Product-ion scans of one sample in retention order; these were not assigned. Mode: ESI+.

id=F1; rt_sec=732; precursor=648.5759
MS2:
(337.104 100)
(338.107 12)
(255.230 12)
(283.264 2)
END

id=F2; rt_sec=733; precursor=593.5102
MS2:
(593.508 100)
(591.487 4)
(284.265 3)
(227.198 2)
(283.268 2)
(135.114 2)
(337.092 2)
(117.093 1)
(110.106 1)
(285.278 1)
(195.097 1)
(537.292 1)
(251.127 1)
(256.234 1)
(525.379 1)
(591.442 1)
(175.111 1)
(355.274 1)
(365.130 1)
(213.163 1)
(95.048 1)
(273.232 1)
(303.296 1)
(121.063 1)
(591.861 1)
(586.029 1)
END

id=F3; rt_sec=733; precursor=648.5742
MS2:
(337.104 100)
(338.107 13)
(255.232 11)
(256.230 2)
(311.199 2)
END

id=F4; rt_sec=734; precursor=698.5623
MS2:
(698.562 100)
(695.573 51)
(632.465 48)
(631.464 45)
(309.279 31)
(696.576 16)
(233.076 15)
(415.280 14)
(682.483 12)
(401.230 12)
(384.228 11)
(385.238 11)
(141.086 10)
(695.518 10)
(445.310 10)
(285.221 10)
(216.929 9)
(402.216 9)
(179.110 9)
(560.511 9)
(283.261 9)
(411.282 8)
(533.334 8)
(155.112 8)
(409.339 8)
(633.462 8)
(109.100 8)
(225.109 8)
(399.221 8)
(695.693 8)
(682.647 8)
(696.745 8)
(205.195 7)
(504.468 7)
(264.261 7)
(184.888 7)
END

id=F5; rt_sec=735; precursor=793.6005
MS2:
(793.603 100)
(537.378 24)
(155.102 23)
(791.658 22)
(213.095 20)
(233.173 20)
(87.044 20)
(195.140 20)
(261.209 19)
(227.194 18)
(311.294 18)
(429.297 17)
(213.148 17)
(257.155 16)
(285.179 16)
(117.088 16)
(295.147 16)
(255.216 16)
(593.500 16)
(609.472 16)
(789.650 16)
(671.532 15)
(725.554 15)
(276.164 15)
(295.272 15)
(791.617 15)
(598.487 15)
(379.249 14)
(105.033 14)
(211.136 14)
(283.259 13)
(454.311 13)
(493.421 13)
(318.170 13)
(350.267 13)
(578.427 13)
END

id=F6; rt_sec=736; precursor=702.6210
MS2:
(309.279 100)
(365.133 44)
(310.280 37)
(361.241 21)
(699.553 17)
(631.466 17)
(283.267 14)
(633.484 14)
(632.461 11)
(216.926 11)
(700.571 10)
(105.035 9)
(359.221 9)
(311.297 9)
(415.277 8)
(233.076 7)
(309.188 7)
(366.140 7)
(284.269 7)
(391.247 7)
(672.350 7)
(395.375 6)
(289.155 6)
(111.115 6)
(286.147 6)
(85.097 6)
(397.363 6)
(402.290 5)
(297.167 5)
(440.812 5)
(698.559 5)
(203.190 5)
(700.171 5)
(305.938 5)
(389.237 5)
(380.233 5)
END

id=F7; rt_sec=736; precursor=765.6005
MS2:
(763.577 100)
(525.344 54)
(505.332 51)
(233.176 45)
(679.462 45)
(447.293 42)
(255.154 40)
(631.457 40)
(186.123 39)
(632.468 36)
(762.531 33)
(737.510 33)
(409.264 32)
(380.247 30)
(496.833 30)
(175.130 30)
(309.280 30)
(117.093 30)
(389.256 29)
(351.218 29)
(467.804 28)
(157.124 28)
(99.082 26)
(438.784 26)
(445.298 25)
(273.186 24)
(437.796 24)
(302.205 23)
(763.213 23)
(467.319 22)
(583.901 21)
(408.260 21)
(409.763 21)
(464.309 21)
(564.375 20)
(582.883 20)
END

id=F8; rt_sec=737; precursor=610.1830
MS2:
(355.067 100)
(299.058 76)
(239.093 67)
(167.052 40)
(309.279 40)
(285.007 39)
(240.096 39)
(356.068 35)
(303.020 29)
(418.990 21)
(221.083 21)
(300.065 20)
(357.078 20)
(607.526 19)
(283.257 19)
(158.966 16)
(226.952 15)
(264.276 14)
(411.362 13)
(283.052 12)
(177.110 11)
(286.012 11)
(89.064 11)
(281.050 10)
(337.104 10)
(416.038 10)
(344.971 10)
(608.529 10)
(355.004 10)
(415.034 9)
(223.083 9)
(267.992 8)
(111.121 8)
(200.951 8)
(238.902 8)
(415.363 8)
END

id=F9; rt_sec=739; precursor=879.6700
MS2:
(879.675 100)
(283.263 84)
(877.716 71)
(311.288 67)
(121.101 37)
(875.674 36)
(145.099 36)
(594.425 36)
(595.392 34)
(467.311 34)
(367.228 33)
(252.889 32)
(389.241 30)
(779.609 30)
(756.001 30)
(848.628 30)
(423.370 28)
(511.427 28)
(173.135 27)
(119.088 27)
(185.118 27)
(399.252 26)
(806.614 26)
(159.123 26)
(876.651 25)
(279.135 25)
(312.300 25)
(442.324 25)
(309.285 24)
(177.162 24)
(525.366 24)
(409.269 23)
(345.200 22)
(149.131 22)
(186.119 22)
(423.320 22)
END

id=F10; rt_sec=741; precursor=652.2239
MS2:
(337.103 100)
(338.108 19)
(255.229 5)
(339.107 3)
END

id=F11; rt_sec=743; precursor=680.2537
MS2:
(365.135 100)
(337.103 43)
(366.139 17)
(338.107 10)
(367.138 3)
END

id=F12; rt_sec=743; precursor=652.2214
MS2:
(337.103 100)
(338.107 20)
(255.232 8)
(339.112 6)
END

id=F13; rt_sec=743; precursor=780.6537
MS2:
(255.231 100)
(283.257 34)
(780.642 23)
(256.234 14)
(777.600 11)
(241.212 9)
(284.267 8)
(427.292 8)
(257.236 8)
(297.274 7)
(523.378 7)
(155.106 7)
(438.306 7)
(153.094 6)
(495.345 6)
(367.330 6)
(133.092 6)
(306.176 6)
(135.108 5)
(330.209 5)
(133.114 5)
(250.141 5)
(215.177 5)
(166.101 4)
(147.081 4)
(464.367 4)
(611.903 4)
(117.093 4)
(339.239 4)
(455.314 4)
(640.893 4)
(424.367 4)
(299.062 4)
(337.098 4)
(645.483 4)
(417.267 4)
END

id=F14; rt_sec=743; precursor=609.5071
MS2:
(609.501 100)
(337.107 17)
(158.962 16)
(283.266 11)
(300.050 11)
(226.954 11)
(240.097 9)
(239.096 8)
(309.273 8)
(255.227 8)
(396.925 7)
(137.005 7)
(355.065 7)
(561.523 7)
(327.227 7)
(607.496 7)
(95.087 6)
(381.370 6)
(210.101 6)
(551.457 6)
(117.090 5)
(267.000 5)
(283.315 5)
(310.307 5)
(119.088 5)
(267.153 5)
(329.203 5)
(607.422 5)
(285.003 5)
(336.833 5)
(341.326 4)
(607.382 4)
(374.097 4)
(592.607 4)
(299.166 4)
(195.101 4)
END

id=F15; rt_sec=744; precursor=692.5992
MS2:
(255.230 100)
(283.263 24)
(309.279 11)
(692.592 10)
(284.264 8)
(257.235 7)
(689.535 5)
(690.465 4)
(133.107 4)
(690.548 4)
(351.119 4)
(377.260 4)
(612.403 4)
(410.257 4)
(241.215 4)
(690.603 4)
(177.108 4)
(203.106 4)
(117.097 4)
(297.275 3)
(239.257 3)
(381.346 3)
(412.259 3)
(539.444 3)
(411.369 3)
(233.101 3)
(415.936 3)
(227.233 3)
(253.247 3)
(473.475 3)
(298.282 3)
(435.310 3)
(648.819 3)
(256.230 3)
(384.372 3)
(361.240 3)
END

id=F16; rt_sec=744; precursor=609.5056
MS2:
(609.504 100)
(255.234 12)
(283.259 10)
(268.161 8)
(226.954 7)
(158.965 7)
(261.110 7)
(365.136 6)
(607.514 6)
(286.013 6)
(337.101 6)
(91.053 6)
(309.279 6)
(447.347 6)
(253.219 6)
(159.112 5)
(592.256 5)
(211.096 5)
(355.055 5)
(169.163 5)
(139.105 5)
(294.133 5)
(293.170 5)
(338.375 5)
(256.223 5)
(448.290 5)
(151.117 5)
(377.381 4)
(189.131 4)
(551.435 4)
(606.530 4)
(282.320 4)
(239.144 4)
(263.105 4)
(137.132 4)
(239.090 4)
END

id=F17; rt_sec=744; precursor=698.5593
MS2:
(698.562 100)
(695.585 21)
(631.466 20)
(696.573 19)
(387.250 11)
(309.277 10)
(207.145 9)
(681.617 9)
(126.100 7)
(525.324 7)
(90.979 7)
(284.275 7)
(217.190 6)
(695.511 6)
(219.162 6)
(272.167 6)
(629.499 6)
(294.143 6)
(293.187 6)
(413.305 6)
(382.285 6)
(268.262 6)
(632.475 5)
(392.231 5)
(205.121 5)
(361.242 5)
(125.095 5)
(466.317 5)
(631.583 5)
(633.462 5)
(395.355 5)
(417.270 5)
(627.437 5)
(163.074 4)
(580.205 4)
(375.236 4)
END

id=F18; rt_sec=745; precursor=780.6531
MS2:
(255.231 100)
(297.281 21)
(283.264 16)
(777.600 16)
(776.597 15)
(778.648 14)
(778.600 13)
(337.103 10)
(256.233 9)
(186.133 8)
(317.207 7)
(235.126 6)
(105.031 6)
(141.163 6)
(177.111 6)
(299.252 6)
(298.278 6)
(365.233 6)
(759.643 6)
(281.134 6)
(491.420 6)
(527.430 5)
(221.150 5)
(231.162 5)
(460.281 5)
(179.101 5)
(289.190 5)
(298.872 5)
(471.367 5)
(495.346 5)
(501.284 5)
(383.360 5)
(568.378 5)
(190.023 5)
(465.292 5)
(293.133 5)
END

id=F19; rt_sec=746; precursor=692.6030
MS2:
(255.231 100)
(256.235 18)
(283.257 12)
(297.279 9)
(151.108 8)
(689.545 6)
(284.265 4)
(226.950 4)
(438.472 3)
(121.102 3)
(257.236 3)
(87.043 3)
(327.200 3)
(177.127 3)
(255.282 3)
(179.151 3)
(343.224 3)
(216.926 3)
(387.310 3)
(549.412 2)
(275.206 2)
(177.109 2)
(379.152 2)
(690.565 2)
(233.114 2)
(642.447 2)
(187.148 2)
(443.829 2)
(381.110 2)
(409.264 2)
(690.674 2)
(227.203 2)
(353.058 2)
END

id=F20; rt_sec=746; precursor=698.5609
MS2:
(698.563 100)
(695.577 73)
(696.591 37)
(695.537 30)
(696.547 24)
(695.972 20)
(309.272 20)
(561.496 18)
(631.475 18)
(361.230 13)
(297.277 12)
(175.112 11)
(195.141 11)
(226.145 11)
(560.486 11)
(201.163 11)
(632.478 10)
(218.938 10)
(413.283 10)
(250.252 10)
(387.241 10)
(383.213 10)
(150.999 9)
(279.166 9)
(300.289 9)
(283.266 9)
(287.225 9)
(515.436 9)
(139.121 9)
(281.226 8)
(350.319 8)
(226.949 8)
(255.220 8)
(415.234 8)
(653.472 8)
(666.781 8)
END

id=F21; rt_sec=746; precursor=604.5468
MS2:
(255.231 100)
(256.231 33)
(365.132 27)
(261.113 10)
(438.287 7)
(583.920 6)
(602.468 6)
(283.257 6)
(196.140 6)
(227.199 6)
(285.222 6)
(162.998 6)
(151.113 5)
(320.225 5)
(601.879 5)
(299.247 5)
(602.501 5)
(145.103 5)
(175.110 5)
(281.247 5)
(417.277 5)
(337.112 5)
(333.144 5)
(368.329 5)
(193.085 5)
(366.132 4)
(253.218 4)
(283.229 4)
(200.956 4)
(358.344 4)
(311.296 4)
(262.111 4)
(183.101 4)
(226.943 4)
(263.163 4)
(427.259 4)
END

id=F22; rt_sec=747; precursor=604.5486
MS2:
(255.230 100)
(365.131 16)
(256.233 13)
(367.134 8)
(366.135 7)
(107.089 6)
(153.092 5)
(218.199 5)
(137.130 5)
(191.184 5)
(320.182 4)
(337.095 4)
(117.094 4)
(261.107 4)
(242.842 4)
(333.183 4)
(226.960 3)
(277.180 3)
(324.302 3)
(158.957 3)
(282.290 3)
(147.135 3)
(295.123 3)
(335.045 3)
(381.088 3)
(162.996 3)
(445.352 3)
(602.469 3)
(393.196 3)
END

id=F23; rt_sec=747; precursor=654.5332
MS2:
(337.103 100)
(338.108 49)
(654.537 19)
(339.110 7)
(651.550 7)
(309.274 5)
(652.554 4)
(283.258 3)
(373.234 3)
(317.169 3)
(343.225 3)
(343.198 2)
(295.193 2)
(344.224 2)
END

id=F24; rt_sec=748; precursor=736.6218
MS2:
(255.229 100)
(256.237 18)
(133.086 10)
(183.209 9)
(733.581 8)
(158.959 7)
(365.131 7)
(505.343 7)
(226.954 6)
(612.898 6)
(117.096 6)
(454.296 5)
(271.262 5)
(113.095 5)
(299.253 5)
(309.265 5)
(734.639 5)
(147.101 5)
(217.169 5)
(109.105 5)
(257.115 5)
(283.265 5)
(177.113 5)
(317.377 5)
(496.834 5)
(257.185 4)
(383.051 4)
(99.043 4)
(296.948 4)
(455.315 4)
(300.227 4)
(337.109 4)
(473.159 4)
(338.080 4)
(425.300 4)
(284.274 4)
END

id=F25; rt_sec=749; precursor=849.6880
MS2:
(849.684 100)
(847.676 64)
(845.644 36)
(365.132 15)
(85.105 13)
(155.963 12)
(565.422 11)
(845.706 11)
(361.252 11)
(568.436 11)
(209.122 10)
(535.326 10)
(567.442 10)
(537.351 10)
(109.069 9)
(123.084 9)
(832.656 9)
(315.289 9)
(343.223 9)
(231.133 9)
(339.264 8)
(207.140 8)
(513.351 8)
(782.613 8)
(331.260 8)
(425.381 8)
(498.326 8)
(731.612 8)
(792.579 8)
(595.444 8)
(185.138 8)
(422.889 8)
(303.984 7)
(554.369 7)
(597.451 7)
(161.141 7)
END

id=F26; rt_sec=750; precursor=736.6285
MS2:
(255.231 100)
(256.234 37)
(297.277 10)
(736.628 9)
(733.598 9)
(411.361 9)
(226.948 8)
(734.611 7)
(283.257 6)
(241.217 5)
(481.376 5)
(455.312 5)
(89.066 5)
(734.559 4)
(149.094 4)
(453.258 4)
(426.269 4)
(183.207 4)
(262.255 4)
(421.357 4)
(351.219 4)
(453.294 4)
(271.264 3)
(621.956 3)
(733.536 3)
(133.087 3)
(229.193 3)
(208.139 3)
(205.120 3)
(395.269 3)
(441.326 3)
(183.098 3)
(117.087 3)
(262.218 3)
(295.148 3)
(203.175 3)
END

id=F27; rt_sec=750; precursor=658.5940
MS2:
(309.277 100)
(311.292 41)
(317.167 30)
(310.284 26)
(655.531 22)
(318.166 21)
(656.534 18)
(343.219 15)
(447.288 12)
(510.341 12)
(343.186 12)
(233.121 10)
(312.295 10)
(563.369 10)
(283.264 8)
(233.021 8)
(233.226 8)
(134.071 8)
(401.263 8)
(194.081 7)
(333.214 7)
(176.148 7)
(345.212 7)
(433.323 7)
(325.272 7)
(337.100 7)
(221.214 7)
(233.072 6)
(640.545 6)
(656.637 6)
(321.165 6)
(226.950 6)
(470.339 6)
(451.236 6)
(365.129 6)
(589.388 6)
END

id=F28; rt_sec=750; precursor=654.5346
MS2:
(337.103 100)
(338.106 36)
(654.535 18)
(339.109 7)
(651.547 5)
(309.274 4)
(652.550 4)
(343.229 3)
(317.171 3)
(337.176 3)
(652.511 3)
(651.433 2)
(195.099 2)
END

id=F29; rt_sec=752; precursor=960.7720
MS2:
(309.277 100)
(958.689 14)
(310.282 12)
(353.302 12)
(226.951 9)
(273.248 9)
(958.804 9)
(957.639 8)
(87.051 8)
(625.485 8)
(83.046 7)
(147.044 7)
(540.473 7)
(957.751 7)
(307.281 7)
(209.147 7)
(337.111 7)
(606.816 7)
(193.122 7)
(754.413 7)
(407.353 7)
(259.170 7)
(712.488 6)
(627.438 6)
(217.037 6)
(125.059 6)
(315.188 6)
(661.365 6)
(894.704 6)
(457.276 6)
(219.139 6)
(911.723 6)
(737.502 5)
(403.259 5)
(311.278 5)
(329.242 5)
END

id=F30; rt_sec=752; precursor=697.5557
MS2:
(697.557 100)
(695.575 29)
(631.469 7)
(694.624 6)
(311.286 6)
(627.474 5)
(343.221 5)
(416.290 5)
(403.256 4)
(385.388 4)
(141.053 4)
(414.271 4)
(416.237 4)
(287.263 4)
(311.229 4)
(411.199 4)
(249.144 4)
(446.338 4)
(273.139 4)
(389.234 3)
(283.257 3)
(309.291 3)
(359.230 3)
(361.236 3)
(411.400 3)
(300.846 3)
(475.301 3)
(167.053 3)
(345.235 3)
(231.201 3)
(239.234 3)
(327.217 3)
(628.489 3)
(163.072 3)
(265.134 3)
(564.483 3)
END

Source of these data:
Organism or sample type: Homo sapiens
Instrument: maXis
Study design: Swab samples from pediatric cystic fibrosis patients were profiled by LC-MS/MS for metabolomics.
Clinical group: pediatric cystic fibrosis
Method: maXis LC-MS/MS
Study: Pediatric CF samples
